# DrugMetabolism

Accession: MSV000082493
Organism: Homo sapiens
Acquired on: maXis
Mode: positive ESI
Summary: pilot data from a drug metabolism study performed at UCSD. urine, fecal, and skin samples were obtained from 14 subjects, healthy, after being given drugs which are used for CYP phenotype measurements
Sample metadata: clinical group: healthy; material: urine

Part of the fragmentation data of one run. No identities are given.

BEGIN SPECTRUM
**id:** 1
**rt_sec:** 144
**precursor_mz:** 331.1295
331.132 | 35 / 315.102 | 7 / 314.093 | 34 / 299.147 | 8 / 298.157 | 9 / 297.146 | 8 /
270.020 | 7 / 258.132 | 7 / 236.003 | 9 / 233.070 | 8 / 215.137 | 7 / 184.040 | 9 /
182.064 | 9 / 182.027 | 7 / 180.035 | 6 / 150.063 | 7 / 149.059 | 100 / 144.037 | 9 /
138.087 | 9 / 136.929 | 6 / 134.055 | 10 / 130.061 | 7
END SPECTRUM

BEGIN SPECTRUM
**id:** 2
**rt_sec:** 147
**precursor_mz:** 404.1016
404.101 | 12 / 307.081 | 8 / 230.067 | 10 / 228.067 | 100 / 227.079 | 6 / 213.150 | 4 /
209.161 | 7
END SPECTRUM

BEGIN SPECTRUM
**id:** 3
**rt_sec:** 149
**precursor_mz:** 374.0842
374.084 | 47 / 333.186 | 5 / 331.346 | 5 / 308.043 | 9 / 285.135 | 9 / 263.021 | 6 /
261.725 | 9 / 234.909 | 6 / 229.105 | 5 / 200.028 | 9 / 199.054 | 7 / 199.017 | 15 /
198.050 | 100 / 181.077 | 5 / 171.042 | 6 / 168.068 | 7 / 154.938 | 6 / 153.087 | 7 /
151.075 | 7 / 149.058 | 21 / 135.076 | 5 / 83.043 | 10
END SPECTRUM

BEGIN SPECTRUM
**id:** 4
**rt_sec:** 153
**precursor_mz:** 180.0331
180.033 | 100 / 168.065 | 5 / 165.012 | 20 / 164.072 | 6 / 163.061 | 11 / 160.051 | 7 /
150.053 | 27 / 138.064 | 6 / 137.056 | 14 / 137.016 | 5 / 135.058 | 5 / 124.050 | 6 /
124.021 | 5 / 120.078 | 4 / 119.080 | 5 / 114.034 | 6 / 92.053 | 7
END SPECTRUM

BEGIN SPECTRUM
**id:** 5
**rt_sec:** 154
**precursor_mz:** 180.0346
180.035 | 100 / 175.976 | 6 / 168.065 | 8 / 165.013 | 36 / 163.065 | 7 / 150.050 | 11 /
139.063 | 21 / 139.042 | 7 / 135.077 | 5 / 135.062 | 6 / 122.057 | 20
END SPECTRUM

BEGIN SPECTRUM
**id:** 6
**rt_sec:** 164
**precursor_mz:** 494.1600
494.159 | 100 / 454.143 | 6 / 373.116 | 6 / 364.129 | 4 / 361.039 | 5 / 331.140 | 6 /
317.878 | 5 / 315.190 | 6 / 301.173 | 19 / 300.164 | 56 / 299.164 | 16 / 289.180 | 4 /
286.147 | 8 / 285.141 | 21 / 281.082 | 4 / 269.146 | 5 / 264.069 | 7 / 257.093 | 4 /
233.983 | 5 / 182.056 | 5 / 165.099 | 12 / 149.075 | 5
END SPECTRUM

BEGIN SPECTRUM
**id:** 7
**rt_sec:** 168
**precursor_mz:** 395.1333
395.133 | 16 / 359.104 | 4 / 337.106 | 10 / 331.120 | 5 / 310.070 | 4 / 219.102 | 13 /
192.109 | 12 / 191.106 | 100 / 145.098 | 6
END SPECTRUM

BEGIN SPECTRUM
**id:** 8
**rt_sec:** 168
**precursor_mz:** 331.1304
331.131 | 100 / 317.106 | 2 / 315.114 | 1 / 300.166 | 2 / 299.148 | 2 / 298.145 | 2 /
297.146 | 2 / 293.133 | 1 / 283.124 | 2 / 272.148 | 3 / 265.148 | 2 / 258.130 | 3 /
257.122 | 2 / 247.142 | 2 / 201.058 | 1 / 180.042 | 2 / 178.129 | 1 / 153.120 | 2 /
149.056 | 18 / 142.936 | 2 / 141.017 | 2 / 123.077 | 1
END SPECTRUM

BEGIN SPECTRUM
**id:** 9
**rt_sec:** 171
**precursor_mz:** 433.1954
431.205 | 7 / 431.121 | 5 / 351.021 | 6 / 350.001 | 5 / 306.187 | 10 / 306.101 | 13 /
305.185 | 56 / 305.148 | 6 / 303.172 | 11 / 297.164 | 6 / 293.194 | 5 / 290.107 | 6 /
288.918 | 5 / 272.203 | 8 / 259.091 | 8 / 239.163 | 8 / 181.104 | 21 / 180.102 | 100 /
180.069 | 7 / 150.072 | 7 / 99.073 | 7 / 76.036 | 6
END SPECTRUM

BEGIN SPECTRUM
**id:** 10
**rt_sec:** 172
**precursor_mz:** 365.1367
365.133 | 100 / 346.051 | 8 / 323.013 | 7 / 307.143 | 10 / 303.181 | 10 / 289.175 | 8 /
284.128 | 6 / 277.033 | 7 / 273.068 | 6 / 235.028 | 9 / 215.088 | 7 / 184.098 | 10 /
180.101 | 15 / 168.092 | 11 / 167.089 | 8 / 166.081 | 11 / 154.082 | 7 / 153.089 | 7 /
152.089 | 14 / 150.085 | 11 / 137.124 | 7 / 137.064 | 6
END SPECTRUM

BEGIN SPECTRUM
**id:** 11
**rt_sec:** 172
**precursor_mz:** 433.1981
408.895 | 9 / 388.974 | 6 / 311.104 | 6 / 308.092 | 11 / 306.188 | 19 / 306.095 | 13 /
305.184 | 40 / 303.291 | 12 / 299.129 | 6 / 272.203 | 12 / 259.099 | 7 / 255.156 | 6 /
255.082 | 9 / 237.186 | 19 / 231.103 | 5 / 181.103 | 13 / 180.100 | 100 / 147.076 | 7 /
143.081 | 5 / 120.961 | 7 / 117.067 | 8 / 117.045 | 8
END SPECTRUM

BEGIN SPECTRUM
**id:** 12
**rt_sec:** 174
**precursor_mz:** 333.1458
333.147 | 100 / 331.220 | 3 / 331.179 | 2 / 331.131 | 10 / 300.167 | 6 / 299.156 | 2 /
296.139 | 2 / 285.139 | 2 / 183.065 | 2 / 182.062 | 37 / 182.021 | 2 / 168.097 | 3 /
153.089 | 2 / 152.087 | 13 / 151.093 | 6 / 150.088 | 17 / 149.058 | 18 / 137.065 | 2 /
136.074 | 5 / 120.068 | 2 / 106.033 | 2 / 85.023 | 2
END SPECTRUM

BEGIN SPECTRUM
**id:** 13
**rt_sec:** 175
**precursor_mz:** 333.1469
333.145 | 100 / 331.206 | 3 / 331.128 | 22 / 301.179 | 2 / 300.165 | 12 / 298.159 | 2 /
295.149 | 3 / 285.135 | 2 / 283.136 | 1 / 234.874 | 1 / 230.964 | 1 / 218.953 | 1 /
183.063 | 1 / 182.061 | 23 / 168.100 | 2 / 152.087 | 7 / 151.096 | 5 / 150.089 | 8 /
150.058 | 2 / 149.057 | 16 / 137.065 | 2 / 89.056 | 1
END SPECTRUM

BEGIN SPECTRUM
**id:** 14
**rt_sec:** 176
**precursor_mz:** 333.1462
333.144 | 76 / 331.202 | 14 / 331.129 | 100 / 317.113 | 8 / 316.103 | 9 / 299.154 | 5 /
298.146 | 6 / 284.114 | 5 / 283.127 | 10 / 256.056 | 4 / 183.065 | 6 / 182.061 | 38 /
180.046 | 4 / 151.094 | 6 / 150.135 | 5 / 150.085 | 5 / 149.057 | 27
END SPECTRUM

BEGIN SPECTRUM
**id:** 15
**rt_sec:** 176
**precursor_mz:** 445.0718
366.112 | 6 / 365.117 | 60 / 365.061 | 7 / 357.245 | 7 / 300.167 | 24 / 285.141 | 19 /
267.103 | 10 / 254.192 | 6 / 251.011 | 6 / 235.167 | 19 / 234.997 | 5 / 199.021 | 7 /
195.099 | 6 / 185.052 | 6 / 183.067 | 6 / 182.063 | 100 / 166.033 | 6 / 159.120 | 6 /
152.087 | 24 / 151.097 | 23 / 137.078 | 6 / 119.080 | 6
END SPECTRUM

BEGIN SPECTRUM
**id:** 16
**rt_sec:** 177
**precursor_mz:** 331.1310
331.130 | 100 / 299.145 | 1 / 297.139 | 1 / 295.147 | 1 / 283.123 | 2 / 271.153 | 1 /
258.128 | 2 / 255.118 | 2 / 230.136 | 1 / 182.062 | 2 / 180.049 | 1 / 168.100 | 1 /
152.082 | 1 / 149.057 | 25 / 144.097 | 1 / 109.095 | 2
END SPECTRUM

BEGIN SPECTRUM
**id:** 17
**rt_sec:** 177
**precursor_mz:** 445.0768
443.137 | 8 / 404.174 | 6 / 366.128 | 6 / 365.118 | 30 / 364.126 | 6 / 300.169 | 24 /
285.142 | 13 / 267.101 | 6 / 257.157 | 5 / 255.136 | 5 / 254.937 | 5 / 253.185 | 6 /
235.167 | 6 / 215.021 | 5 / 185.063 | 7 / 183.068 | 17 / 182.062 | 100 / 165.099 | 10 /
151.098 | 7 / 151.077 | 5 / 110.065 | 5 / 107.042 | 6
END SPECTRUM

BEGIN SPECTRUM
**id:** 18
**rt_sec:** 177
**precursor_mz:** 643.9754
608.249 | 61 / 542.891 | 64 / 526.092 | 100 / 519.050 | 61 / 505.423 | 69 / 501.604 | 83 /
500.839 | 83 / 474.952 | 97 / 469.058 | 56 / 451.068 | 56 / 427.136 | 67 / 407.097 | 56 /
401.958 | 56 / 400.832 | 64 / 386.792 | 58 / 365.102 | 58 / 337.847 | 72 / 209.126 | 64 /
203.183 | 61 / 201.119 | 56 / 176.073 | 94 / 83.015 | 61
END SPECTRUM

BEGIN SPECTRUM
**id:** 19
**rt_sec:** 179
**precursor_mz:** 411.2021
369.133 | 4 / 361.227 | 4 / 361.121 | 4 / 350.135 | 4 / 270.000 | 6 / 237.180 | 5 /
235.149 | 4 / 233.118 | 5 / 218.162 | 14 / 217.159 | 100 / 197.132 | 5 / 163.097 | 4 /
157.099 | 7 / 119.085 | 7 / 95.086 | 6 / 83.044 | 37
END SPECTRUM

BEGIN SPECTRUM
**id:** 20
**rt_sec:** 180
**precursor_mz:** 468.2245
468.230 | 10 / 466.197 | 34 / 416.870 | 9 / 413.283 | 10 / 413.238 | 9 / 364.905 | 7 /
293.194 | 20 / 292.187 | 100 / 291.184 | 22 / 291.144 | 10 / 290.172 | 38 / 289.160 | 36 /
288.167 | 9 / 205.082 | 13 / 204.074 | 8 / 203.069 | 17 / 187.129 | 9 / 171.037 | 8 /
168.136 | 10 / 149.107 | 9 / 141.016 | 14 / 131.045 | 9
END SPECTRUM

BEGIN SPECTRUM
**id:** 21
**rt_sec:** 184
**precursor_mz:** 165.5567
162.009 | 42 / 159.118 | 46 / 149.944 | 31 / 149.095 | 59 / 148.075 | 100 / 143.989 | 48 /
126.066 | 32 / 113.013 | 27 / 84.957 | 55
END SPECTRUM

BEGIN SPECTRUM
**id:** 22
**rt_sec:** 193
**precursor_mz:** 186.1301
186.128 | 30 / 181.124 | 31 / 181.092 | 7 / 174.984 | 6 / 169.129 | 16 / 163.940 | 5 /
163.115 | 100 / 161.984 | 6 / 161.968 | 7 / 161.099 | 6 / 145.102 | 19 / 144.992 | 5 /
144.963 | 8 / 142.990 | 7 / 128.049 | 6 / 127.088 | 32 / 121.066 | 6 / 115.959 | 5 /
114.952 | 7 / 84.959 | 12 / 83.082 | 11 / 75.018 | 9
END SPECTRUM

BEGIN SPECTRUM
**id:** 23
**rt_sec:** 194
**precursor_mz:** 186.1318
181.129 | 32 / 163.112 | 100 / 147.099 | 8 / 145.100 | 30 / 127.090 | 12 / 125.106 | 8 /
89.036 | 7 / 84.954 | 6 / 75.021 | 4
END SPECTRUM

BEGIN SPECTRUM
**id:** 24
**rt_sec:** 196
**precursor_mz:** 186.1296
186.127 | 28 / 182.113 | 6 / 181.124 | 35 / 181.013 | 6 / 164.117 | 7 / 163.937 | 11 /
163.113 | 100 / 163.000 | 5 / 161.098 | 6 / 147.085 | 6 / 146.106 | 7 / 145.101 | 18 /
144.997 | 7 / 129.096 | 6 / 127.080 | 7 / 105.915 | 9 / 85.043 | 6 / 84.956 | 7 /
75.021 | 12
END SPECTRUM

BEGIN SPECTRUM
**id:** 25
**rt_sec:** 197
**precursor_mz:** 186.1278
186.129 | 29 / 181.124 | 29 / 167.105 | 4 / 164.113 | 7 / 163.113 | 100 / 155.028 | 5 /
145.103 | 23 / 144.991 | 9 / 143.117 | 5 / 143.086 | 5 / 127.091 | 7 / 109.097 | 4 /
107.047 | 5 / 99.984 | 5 / 79.015 | 4
END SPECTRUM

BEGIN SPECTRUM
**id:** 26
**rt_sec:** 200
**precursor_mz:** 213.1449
213.145 | 100 / 195.123 | 13 / 178.976 | 4 / 172.935 | 5 / 170.128 | 5 / 153.097 | 4 /
152.930 | 5 / 149.942 | 5 / 145.061 | 4 / 89.054 | 6
END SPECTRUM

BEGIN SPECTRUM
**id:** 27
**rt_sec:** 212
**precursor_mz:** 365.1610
353.052 | 12 / 341.114 | 11 / 333.020 | 10 / 327.055 | 10 / 324.086 | 7 / 306.977 | 9 /
301.975 | 12 / 300.935 | 10 / 264.995 | 10 / 264.904 | 8 / 243.096 | 11 / 227.145 | 7 /
207.142 | 8 / 201.120 | 11 / 171.126 | 11 / 161.131 | 100 / 151.095 | 10 / 141.004 | 16 /
119.078 | 15
END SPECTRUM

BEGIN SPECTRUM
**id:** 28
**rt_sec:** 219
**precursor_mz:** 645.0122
645.015 | 100 / 625.952 | 18 / 619.811 | 16 / 608.983 | 15 / 605.014 | 14 / 570.015 | 16 /
556.934 | 29 / 538.388 | 17 / 536.892 | 14 / 529.231 | 16 / 528.296 | 17 / 523.071 | 17 /
514.913 | 16 / 494.915 | 14 / 466.306 | 14 / 441.808 | 17 / 406.807 | 16 / 391.005 | 22 /
337.111 | 13 / 302.082 | 20 / 217.107 | 17 / 197.076 | 13
END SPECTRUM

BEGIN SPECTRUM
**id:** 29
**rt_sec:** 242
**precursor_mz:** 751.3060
630.918 | 5 / 531.083 | 6 / 501.056 | 4 / 492.854 | 5 / 442.090 | 4 / 439.202 | 11 /
438.197 | 36 / 437.255 | 7 / 437.192 | 100 / 418.801 | 5 / 312.065 | 5 / 83.015 | 5
END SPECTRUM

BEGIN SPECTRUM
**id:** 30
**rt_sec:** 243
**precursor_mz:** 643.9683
641.476 | 100 / 601.063 | 44 / 595.980 | 47 / 587.758 | 44 / 574.030 | 56 / 567.869 | 83 /
546.600 | 61 / 540.975 | 47 / 531.511 | 58 / 528.640 | 44 / 525.099 | 58 / 487.768 | 50 /
478.835 | 75 / 463.018 | 50 / 457.866 | 58 / 436.792 | 47 / 416.859 | 47 / 388.225 | 61 /
338.237 | 50 / 337.114 | 72 / 319.243 | 64 / 296.922 | 58
END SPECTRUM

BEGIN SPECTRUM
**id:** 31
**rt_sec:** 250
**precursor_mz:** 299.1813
299.181 | 100 / 280.225 | 7 / 253.178 | 10
END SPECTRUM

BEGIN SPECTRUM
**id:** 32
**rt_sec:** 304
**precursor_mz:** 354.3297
350.321 | 7 / 349.304 | 5 / 333.310 | 5 / 331.304 | 100 / 329.310 | 8 / 313.301 | 28 /
295.223 | 7 / 270.814 | 9 / 258.982 | 10 / 229.166 | 7 / 176.146 | 12 / 156.125 | 6 /
148.082 | 11 / 145.103 | 8 / 140.087 | 5 / 131.086 | 14 / 117.080 | 10 / 111.125 | 11 /
107.047 | 6 / 103.041 | 10 / 75.020 | 8
END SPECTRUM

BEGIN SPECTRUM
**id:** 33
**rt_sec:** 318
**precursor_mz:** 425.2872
425.292 | 100 / 405.139 | 5 / 359.256 | 7 / 355.805 | 5 / 309.131 | 7 / 307.023 | 7 /
295.157 | 7 / 282.839 | 9 / 281.062 | 6 / 197.970 | 7
END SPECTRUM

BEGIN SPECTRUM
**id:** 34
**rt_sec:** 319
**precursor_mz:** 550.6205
550.629 | 100 / 480.904 | 7 / 462.770 | 8 / 368.023 | 5 / 356.949 | 6 / 299.069 | 8 /
280.155 | 6 / 237.963 | 6 / 220.196 | 8 / 196.118 | 7 / 175.033 | 10 / 171.051 | 8 /
147.110 | 8 / 83.018 | 8
END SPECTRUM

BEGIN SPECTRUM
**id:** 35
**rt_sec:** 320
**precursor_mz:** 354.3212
354.318 | 71 / 352.177 | 11 / 335.298 | 8 / 332.320 | 10 / 331.305 | 100 / 314.294 | 20 /
313.296 | 22 / 310.294 | 9 / 295.159 | 9 / 227.194 | 10 / 211.237 | 7 / 200.925 | 9 /
145.103 | 7 / 140.076 | 7 / 131.098 | 10 / 117.071 | 19 / 115.960 | 7 / 113.062 | 8 /
95.010 | 15 / 83.079 | 7 / 77.000 | 25 / 75.021 | 20
END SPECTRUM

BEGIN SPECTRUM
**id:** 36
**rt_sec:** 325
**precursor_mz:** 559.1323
559.131 | 100 / 556.472 | 2 / 460.972 | 1 / 447.122 | 2 / 421.022 | 2 / 415.117 | 2 /
380.308 | 2 / 374.092 | 3 / 373.093 | 6 / 372.105 | 4 / 371.099 | 4 / 357.070 | 6 /
356.076 | 3 / 355.074 | 3 / 301.074 | 2 / 300.066 | 2 / 299.073 | 3 / 285.010 | 2 /
269.995 | 1 / 224.043 | 1 / 211.994 | 2 / 202.104 | 2
END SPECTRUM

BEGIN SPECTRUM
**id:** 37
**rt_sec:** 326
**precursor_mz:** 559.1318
559.131 | 100 / 556.521 | 2 / 467.529 | 2 / 375.095 | 5 / 374.102 | 3 / 373.104 | 11 /
372.094 | 5 / 371.087 | 2 / 357.070 | 14 / 356.070 | 9 / 355.069 | 5 / 299.102 | 4 /
299.063 | 7 / 282.316 | 3 / 272.060 | 3 / 267.017 | 3 / 250.011 | 2 / 225.054 | 4 /
224.063 | 4 / 223.062 | 4 / 210.018 | 2 / 83.016 | 2
END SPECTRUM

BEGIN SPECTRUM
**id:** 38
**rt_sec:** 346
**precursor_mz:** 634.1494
634.151 | 100 / 461.406 | 6 / 448.126 | 7 / 432.097 | 5 / 431.090 | 7 / 374.100 | 15 /
373.096 | 12 / 372.101 | 7 / 371.100 | 7 / 358.081 | 6 / 357.072 | 13 / 356.069 | 7 /
301.057 | 7 / 288.999 | 7 / 285.092 | 5 / 285.008 | 14 / 283.255 | 7 / 227.048 | 8 /
226.040 | 6 / 162.901 | 7 / 151.042 | 4 / 131.063 | 5
END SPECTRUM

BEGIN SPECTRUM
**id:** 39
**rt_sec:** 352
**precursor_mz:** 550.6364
550.628 | 100 / 548.062 | 4 / 531.451 | 3 / 527.036 | 4 / 494.005 | 3 / 492.393 | 4 /
491.237 | 3 / 488.688 | 5 / 487.276 | 3 / 469.964 | 3 / 448.156 | 3 / 387.157 | 3 /
381.807 | 3 / 305.139 | 6 / 298.351 | 4 / 282.278 | 5 / 221.112 | 3 / 219.185 | 5 /
211.021 | 3 / 184.890 | 5 / 109.021 | 3 / 82.939 | 3
END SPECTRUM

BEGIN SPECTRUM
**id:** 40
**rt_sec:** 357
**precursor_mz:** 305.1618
303.130 | 62 / 300.913 | 51 / 298.906 | 59 / 282.891 | 100 / 281.904 | 26 / 280.901 | 73 /
264.890 | 36 / 262.893 | 70 / 251.889 | 28 / 250.887 | 70 / 244.891 | 31 / 236.941 | 44 /
234.894 | 40 / 218.892 | 31 / 209.888 | 36 / 207.865 | 40 / 198.015 | 33 / 192.887 | 33 /
191.887 | 21 / 146.101 | 37 / 109.030 | 35 / 83.015 | 27
END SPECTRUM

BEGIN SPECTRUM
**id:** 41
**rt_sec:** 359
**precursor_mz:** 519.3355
517.412 | 12 / 517.369 | 7 / 481.292 | 16 / 481.042 | 8 / 478.305 | 7 / 461.308 | 10 /
460.381 | 6 / 460.307 | 24 / 459.924 | 6 / 459.305 | 100 / 457.142 | 5 / 405.245 | 5 /
404.243 | 15 / 403.240 | 91 / 393.250 | 5 / 348.179 | 27 / 347.214 | 6 / 347.179 | 69 /
347.133 | 7 / 291.115 | 33 / 280.072 | 7 / 235.052 | 30
END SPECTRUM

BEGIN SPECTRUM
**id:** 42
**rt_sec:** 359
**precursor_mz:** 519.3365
517.375 | 7 / 500.716 | 6 / 498.994 | 6 / 481.297 | 16 / 461.305 | 8 / 460.302 | 40 /
459.302 | 100 / 433.202 | 5 / 404.240 | 9 / 403.239 | 38 / 363.179 | 5 / 350.197 | 5 /
349.203 | 5 / 347.181 | 82 / 337.085 | 5 / 307.896 | 6 / 291.189 | 5 / 291.124 | 7 /
253.142 | 6 / 248.048 | 5 / 239.238 | 6 / 190.894 | 13
END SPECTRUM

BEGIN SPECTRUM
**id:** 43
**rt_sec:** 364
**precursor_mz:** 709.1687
709.169 | 53 / 707.169 | 100
END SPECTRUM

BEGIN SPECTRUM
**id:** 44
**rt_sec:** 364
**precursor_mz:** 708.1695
708.169 | 100 / 704.595 | 4 / 448.129 | 6 / 447.120 | 5 / 446.128 | 4 / 432.086 | 3 /
431.088 | 6 / 429.090 | 4 / 375.101 | 7 / 373.103 | 18 / 372.103 | 10 / 371.100 | 3 /
359.062 | 4 / 358.068 | 7 / 357.075 | 6 / 356.073 | 3 / 355.074 | 5 / 300.060 | 4 /
299.066 | 6 / 225.059 | 4 / 224.064 | 6 / 223.066 | 7
END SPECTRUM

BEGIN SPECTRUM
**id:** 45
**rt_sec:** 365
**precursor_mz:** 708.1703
708.174 | 100 / 705.438 | 6 / 693.372 | 6 / 503.099 | 7 / 447.105 | 8 / 441.804 | 8 /
432.089 | 10 / 374.097 | 12 / 373.085 | 8 / 372.100 | 16 / 371.103 | 11 / 357.070 | 8 /
355.073 | 20 / 337.098 | 9 / 321.163 | 5 / 301.072 | 8 / 299.064 | 9 / 288.005 | 7 /
286.017 | 6 / 281.046 | 7 / 271.002 | 6 / 227.045 | 6
END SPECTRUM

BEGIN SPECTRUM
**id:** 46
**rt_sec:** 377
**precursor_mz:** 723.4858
721.471 | 14 / 686.441 | 19 / 685.437 | 50 / 681.383 | 8 / 666.468 | 10 / 665.460 | 10 /
664.453 | 58 / 663.459 | 100 / 632.654 | 11 / 608.452 | 12 / 608.396 | 23 / 607.388 | 40 /
583.513 | 11 / 552.324 | 21 / 551.335 | 27 / 496.268 | 13 / 495.263 | 53 / 442.239 | 8 /
439.207 | 14 / 361.262 | 17 / 264.047 | 9 / 197.111 | 9
END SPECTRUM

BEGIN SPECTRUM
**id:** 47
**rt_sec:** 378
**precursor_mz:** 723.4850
686.441 | 9 / 685.435 | 21 / 680.370 | 8 / 665.466 | 16 / 664.458 | 45 / 663.453 | 100 /
609.410 | 5 / 608.408 | 19 / 607.390 | 54 / 553.336 | 5 / 552.324 | 9 / 551.334 | 36 /
496.278 | 15 / 495.400 | 6 / 495.265 | 37 / 440.203 | 4 / 439.191 | 6 / 327.077 | 7
END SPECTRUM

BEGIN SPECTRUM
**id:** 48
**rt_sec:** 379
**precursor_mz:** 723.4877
685.438 | 16 / 665.459 | 10 / 664.459 | 52 / 663.454 | 100 / 608.396 | 19 / 607.391 | 24 /
552.334 | 8 / 551.334 | 21 / 496.274 | 9 / 495.265 | 13 / 439.205 | 6
END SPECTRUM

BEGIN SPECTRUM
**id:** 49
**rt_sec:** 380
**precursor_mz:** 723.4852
686.445 | 5 / 685.437 | 20 / 665.462 | 11 / 664.456 | 46 / 663.454 | 100 / 608.392 | 15 /
607.391 | 27 / 552.336 | 8 / 551.326 | 13 / 495.268 | 12 / 439.202 | 6
END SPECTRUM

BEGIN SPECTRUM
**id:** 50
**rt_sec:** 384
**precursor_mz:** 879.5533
873.018 | 12 / 819.998 | 11 / 800.790 | 9 / 729.623 | 7 / 729.211 | 8 / 679.076 | 7 /
482.935 | 6 / 419.404 | 9 / 397.164 | 7 / 373.903 | 7 / 326.168 | 7 / 278.034 | 7 /
251.129 | 6 / 250.183 | 9 / 220.131 | 16 / 219.106 | 7 / 218.107 | 14 / 217.104 | 100 /
215.086 | 9 / 211.013 | 8 / 202.005 | 6 / 127.033 | 9
END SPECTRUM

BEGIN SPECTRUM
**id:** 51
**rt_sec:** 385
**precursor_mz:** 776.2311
741.188 | 10 / 519.139 | 12 / 503.109 | 14 / 447.126 | 10 / 446.118 | 16 / 445.121 | 53 /
429.092 | 23 / 373.105 | 17 / 373.080 | 13 / 372.103 | 44 / 371.101 | 100 / 359.031 | 10 /
357.074 | 14 / 356.072 | 27 / 355.070 | 46 / 300.066 | 14 / 299.062 | 30 / 297.082 | 27 /
285.009 | 14 / 281.053 | 10 / 223.063 | 35 / 114.062 | 11
END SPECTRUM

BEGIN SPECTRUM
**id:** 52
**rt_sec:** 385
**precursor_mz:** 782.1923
782.190 | 100 / 521.137 | 21 / 505.106 | 20 / 447.115 | 30 / 431.092 | 31 / 430.097 | 25 /
374.104 | 38 / 373.098 | 64 / 372.095 | 24 / 371.106 | 38 / 360.035 | 26 / 358.070 | 13 /
357.072 | 26 / 356.074 | 57 / 355.072 | 44 / 301.060 | 18 / 300.060 | 20 / 299.061 | 28 /
287.010 | 14 / 282.049 | 16 / 226.051 | 20 / 225.061 | 27
END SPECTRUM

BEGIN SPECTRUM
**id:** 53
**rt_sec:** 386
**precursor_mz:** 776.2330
519.132 | 9 / 504.110 | 11 / 503.111 | 19 / 447.120 | 10 / 446.121 | 29 / 445.121 | 58 /
430.090 | 13 / 429.091 | 26 / 373.097 | 22 / 372.101 | 30 / 371.101 | 100 / 359.030 | 17 /
357.074 | 12 / 356.075 | 19 / 355.070 | 64 / 300.063 | 8 / 299.062 | 37 / 298.084 | 8 /
297.084 | 19 / 285.011 | 16 / 281.050 | 10 / 223.065 | 21
END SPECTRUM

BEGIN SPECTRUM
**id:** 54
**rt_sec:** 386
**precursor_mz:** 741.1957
505.102 | 10 / 504.106 | 26 / 503.106 | 43 / 430.089 | 21 / 429.091 | 50 / 416.035 | 20 /
415.036 | 23 / 361.009 | 10 / 359.029 | 27 / 355.074 | 29 / 344.976 | 16 / 342.019 | 9 /
341.013 | 11 / 300.062 | 30 / 299.064 | 100 / 295.100 | 15 / 281.051 | 35 / 239.093 | 25 /
225.046 | 15 / 221.088 | 18 / 167.054 | 17 / 149.041 | 9
END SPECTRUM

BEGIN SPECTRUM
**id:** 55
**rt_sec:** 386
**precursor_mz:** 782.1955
782.185 | 84 / 448.116 | 26 / 447.118 | 29 / 446.126 | 35 / 445.122 | 55 / 432.095 | 27 /
430.094 | 37 / 374.101 | 59 / 373.104 | 59 / 372.098 | 53 / 371.103 | 100 / 361.025 | 24 /
358.064 | 30 / 357.071 | 73 / 356.074 | 69 / 355.070 | 38 / 317.091 | 23 / 298.074 | 22 /
227.039 | 26 / 225.062 | 24 / 225.040 | 29 / 223.068 | 34
END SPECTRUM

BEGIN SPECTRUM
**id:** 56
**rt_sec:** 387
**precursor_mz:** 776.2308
519.136 | 18 / 503.110 | 22 / 447.123 | 10 / 446.125 | 18 / 445.124 | 45 / 430.090 | 15 /
429.089 | 25 / 373.099 | 22 / 372.102 | 48 / 371.101 | 100 / 360.031 | 11 / 359.025 | 18 /
357.070 | 16 / 356.068 | 23 / 355.069 | 79 / 300.065 | 11 / 299.062 | 45 / 297.084 | 34 /
285.007 | 14 / 266.999 | 10 / 225.043 | 11 / 223.061 | 42
END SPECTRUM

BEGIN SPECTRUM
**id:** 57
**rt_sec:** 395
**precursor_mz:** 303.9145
300.908 | 69 / 298.910 | 37 / 285.179 | 27 / 282.899 | 42 / 281.900 | 30 / 280.899 | 100 /
265.881 | 20 / 264.844 | 24 / 263.884 | 43 / 262.889 | 78 / 254.907 | 33 / 252.909 | 31 /
250.886 | 28 / 244.876 | 29 / 234.892 | 38 / 232.879 | 29 / 220.863 | 31 / 213.866 | 29 /
209.887 | 35 / 201.160 | 20 / 97.099 | 20 / 92.970 | 22
END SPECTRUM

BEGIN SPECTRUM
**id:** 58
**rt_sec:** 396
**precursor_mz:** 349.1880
349.186 | 100 / 347.256 | 12 / 347.183 | 9 / 284.100 | 6 / 283.893 | 6 / 282.897 | 12 /
280.900 | 7 / 270.111 | 6 / 267.143 | 5 / 264.893 | 7 / 264.864 | 8 / 255.890 | 11 /
252.903 | 6 / 251.151 | 8 / 238.896 | 6 / 217.102 | 6 / 216.020 | 7 / 184.070 | 7 /
169.072 | 9 / 163.108 | 6 / 85.094 | 9
END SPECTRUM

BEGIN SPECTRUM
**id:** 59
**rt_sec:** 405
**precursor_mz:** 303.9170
300.910 | 28 / 299.908 | 19 / 298.912 | 29 / 282.923 | 20 / 282.894 | 46 / 281.897 | 22 /
280.900 | 92 / 270.918 | 17 / 264.007 | 27 / 262.890 | 53 / 254.903 | 22 / 253.910 | 18 /
252.909 | 56 / 245.895 | 16 / 239.885 | 18 / 236.903 | 33 / 234.894 | 100 / 220.870 | 23 /
218.898 | 21 / 209.908 | 22 / 192.898 | 23 / 191.887 | 23
END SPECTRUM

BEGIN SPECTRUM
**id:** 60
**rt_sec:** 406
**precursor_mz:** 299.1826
299.182 | 100 / 283.173 | 7 / 283.115 | 6 / 281.898 | 7 / 281.188 | 7 / 280.131 | 8 /
260.893 | 6 / 258.166 | 7 / 244.139 | 7 / 242.068 | 7 / 241.959 | 6 / 240.244 | 6 /
176.982 | 6 / 175.078 | 5 / 123.113 | 6
END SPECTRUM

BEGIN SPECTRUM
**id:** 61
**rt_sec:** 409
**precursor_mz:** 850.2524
850.245 | 20 / 521.144 | 8 / 520.135 | 9 / 519.136 | 9 / 447.126 | 15 / 446.122 | 19 /
445.120 | 66 / 430.091 | 14 / 429.087 | 25 / 373.098 | 24 / 372.102 | 45 / 371.102 | 100 /
360.027 | 10 / 359.029 | 23 / 357.072 | 14 / 356.069 | 20 / 355.071 | 59 / 299.062 | 26 /
297.082 | 13 / 285.013 | 10 / 281.050 | 10 / 223.064 | 21
END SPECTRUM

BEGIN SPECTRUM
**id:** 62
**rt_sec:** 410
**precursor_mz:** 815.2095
552.974 | 9 / 503.107 | 24 / 489.047 | 11 / 429.090 | 20 / 419.020 | 11 / 415.028 | 15 /
373.081 | 10 / 359.035 | 28 / 357.061 | 21 / 356.072 | 56 / 355.071 | 100 / 342.028 | 10 /
300.073 | 19 / 299.061 | 43 / 297.093 | 9 / 281.051 | 12 / 239.091 | 19 / 226.045 | 15 /
225.036 | 9 / 177.996 | 10 / 149.046 | 26 / 147.062 | 13
END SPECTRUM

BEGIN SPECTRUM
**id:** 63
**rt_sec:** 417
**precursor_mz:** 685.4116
647.373 | 10 / 647.040 | 8 / 637.848 | 7 / 626.368 | 17 / 625.380 | 100 / 622.869 | 6 /
609.409 | 7 / 599.993 | 8 / 570.328 | 18 / 569.316 | 23 / 556.834 | 8 / 513.262 | 10 /
457.195 | 11 / 407.058 | 6 / 401.126 | 14 / 360.950 | 8 / 337.111 | 12 / 331.081 | 7 /
295.059 | 7 / 158.965 | 9 / 156.991 | 9 / 137.092 | 8
END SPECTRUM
